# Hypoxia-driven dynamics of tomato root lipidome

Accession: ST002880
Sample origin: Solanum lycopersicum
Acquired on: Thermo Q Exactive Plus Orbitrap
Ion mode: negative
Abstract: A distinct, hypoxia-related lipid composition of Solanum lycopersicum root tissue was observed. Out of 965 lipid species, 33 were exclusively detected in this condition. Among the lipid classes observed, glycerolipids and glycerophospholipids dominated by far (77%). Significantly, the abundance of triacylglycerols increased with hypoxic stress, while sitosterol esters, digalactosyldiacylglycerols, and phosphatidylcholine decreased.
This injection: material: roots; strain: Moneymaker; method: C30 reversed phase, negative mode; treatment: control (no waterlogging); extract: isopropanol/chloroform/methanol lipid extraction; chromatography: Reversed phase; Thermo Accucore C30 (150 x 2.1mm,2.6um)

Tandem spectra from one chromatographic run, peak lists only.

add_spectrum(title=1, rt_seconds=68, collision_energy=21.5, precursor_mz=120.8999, peaks=[(68.9548, 100)])

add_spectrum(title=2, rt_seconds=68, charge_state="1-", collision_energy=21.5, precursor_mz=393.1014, peaks=[(68.9884, 5), (68.9927, 4), (99.9242, 4), (100.9244, 1), (100.9323, 1), (115.9194, 1), (116.9271, 4), (117.9271, 1), (156.9227, 1), (171.9460, 13), (172.9536, 1), (320.0719, 5), (321.0756, 1), (336.0303, 2), (337.0388, 1), (375.0891, 2), (393.1012, 100)])

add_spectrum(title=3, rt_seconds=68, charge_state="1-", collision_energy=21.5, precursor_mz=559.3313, peaks=[(265.1477, 100)])

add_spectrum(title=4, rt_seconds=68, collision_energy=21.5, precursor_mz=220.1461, peaks=[(71.0486, 1), (121.0283, 1), (134.0358, 1), (177.0909, 1), (220.1464, 100)])

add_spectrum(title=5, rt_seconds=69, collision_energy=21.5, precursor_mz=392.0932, peaks=[(99.9242, 100), (115.9193, 11), (116.9272, 45), (127.9559, 10), (128.0338, 16), (142.9429, 5), (171.9457, 34), (320.0721, 24), (356.0966, 5), (392.0916, 23)])

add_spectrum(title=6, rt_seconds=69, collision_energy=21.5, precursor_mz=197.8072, peaks=[(160.8410, 9), (162.8380, 24), (197.8072, 100)])

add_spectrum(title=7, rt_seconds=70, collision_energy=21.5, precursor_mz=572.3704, peaks=[(191.0553, 39), (192.0588, 9), (277.1840, 100), (278.1874, 84), (379.1920, 9), (380.1946, 31)])

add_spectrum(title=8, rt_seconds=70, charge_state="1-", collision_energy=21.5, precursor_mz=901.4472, peaks=[(265.1478, 100)])

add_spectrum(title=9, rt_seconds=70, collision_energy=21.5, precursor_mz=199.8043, peaks=[(162.8380, 16), (164.8351, 15), (199.8043, 100)])

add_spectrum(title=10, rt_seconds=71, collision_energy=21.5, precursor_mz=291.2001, peaks=[(79.9569, 1), (291.1999, 100)])

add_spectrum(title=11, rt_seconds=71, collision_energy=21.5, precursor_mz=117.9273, peaks=[(99.9243, 39), (100.9245, 7), (101.9226, 3), (117.9272, 100)])

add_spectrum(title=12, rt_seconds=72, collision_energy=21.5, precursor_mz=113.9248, peaks=[(68.9942, 48), (69.9976, 48), (71.0279, 3), (71.0320, 6), (97.9296, 9), (113.9248, 100)])
